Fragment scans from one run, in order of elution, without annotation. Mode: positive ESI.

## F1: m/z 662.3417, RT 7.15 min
- 124.0390 <100>
- 151.1121 <34>
- 237.1660 <18>
- 265.1600 <52>
- 283.1675 <25>
- 293.1546 <56>
- 311.1640 <95>
- 312.1643 <16>
- 434.1952 <43>
- 494.2168 <36>

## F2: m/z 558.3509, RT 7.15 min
- 151.1131 <16>
- 225.1280 <8>
- 227.1072 <13>
- 267.1746 <53>
- 268.1779 <12>
- 277.1600 <17>
- 295.1700 <100>
- 296.1712 <20>
- 313.1799 <34>
- 314.1834 <8>

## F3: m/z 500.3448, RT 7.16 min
- 151.1141 <21>
- 185.0972 <17>
- 215.1085 <22>
- 267.1754 <41>
- 269.1896 <25>
- 279.1750 <71>
- 295.1675 <19>
- 297.1863 <100>
- 298.1863 <23>
- 313.1790 <34>

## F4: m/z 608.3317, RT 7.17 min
- 121.1009 <21>
- 124.0395 <46>
- 173.0971 <83>
- 223.1484 <30>
- 237.1677 <34>
- 263.1793 <24>
- 279.1732 <32>
- 281.1911 <100>
- 293.1567 <48>
- 295.1675 <21>

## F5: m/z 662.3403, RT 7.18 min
- 124.0398 <81>
- 151.1126 <36>
- 247.1515 <18>
- 265.1588 <32>
- 283.1704 <22>
- 293.1542 <50>
- 311.1650 <100>
- 312.1667 <21>
- 434.1982 <66>
- 494.2148 <45>

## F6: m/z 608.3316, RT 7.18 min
- 121.1001 <20>
- 124.0397 <73>
- 173.0977 <100>
- 185.0990 <19>
- 223.1500 <22>
- 237.1631 <24>
- 263.1801 <28>
- 279.1747 <24>
- 281.1896 <92>
- 293.1550 <34>

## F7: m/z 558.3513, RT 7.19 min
- 151.1132 <14>
- 225.1289 <12>
- 227.1081 <13>
- 253.1236 <8>
- 267.1755 <54>
- 268.1788 <9>
- 277.1595 <14>
- 295.1704 <100>
- 296.1733 <20>
- 313.1804 <36>

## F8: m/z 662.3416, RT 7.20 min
- 124.0405 <69>
- 151.1126 <35>
- 265.1592 <33>
- 283.1712 <24>
- 293.1553 <61>
- 294.1569 <12>
- 311.1642 <100>
- 312.1673 <23>
- 434.1940 <50>
- 494.2137 <43>

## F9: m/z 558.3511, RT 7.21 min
- 151.1129 <13>
- 225.1288 <11>
- 227.1082 <12>
- 253.1232 <9>
- 267.1759 <52>
- 268.1789 <10>
- 277.1598 <14>
- 295.1710 <100>
- 296.1741 <21>
- 313.1809 <34>

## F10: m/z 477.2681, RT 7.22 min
- 223.0677 <3>
- 319.1635 <4>
- 337.1788 <100>
- 338.1806 <19>
- 343.2076 <2>
- 355.1865 <5>
- 378.2129 <3>

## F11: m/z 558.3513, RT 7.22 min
- 151.1126 <16>
- 225.1295 <9>
- 227.1089 <13>
- 267.1758 <54>
- 268.1780 <13>
- 277.1601 <15>
- 295.1706 <100>
- 296.1747 <23>
- 313.1804 <39>
- 314.1842 <9>

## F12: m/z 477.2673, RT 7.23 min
- 213.1208 <1>
- 269.1374 <1>
- 295.1677 <2>
- 296.1742 <2>
- 337.1768 <51>
- 338.1797 <9>
- 355.1861 <2>
- 378.2058 <2>
- 441.3860 <2>
- 477.2610 <100>

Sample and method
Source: Euphorbia myrsinites
Mass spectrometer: Maxis II q-TOF
Preparation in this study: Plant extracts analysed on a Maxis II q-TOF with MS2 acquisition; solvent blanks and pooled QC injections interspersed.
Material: stem
Study: Various plant parts
Tags: Euphorbia, LC-MS
Accession: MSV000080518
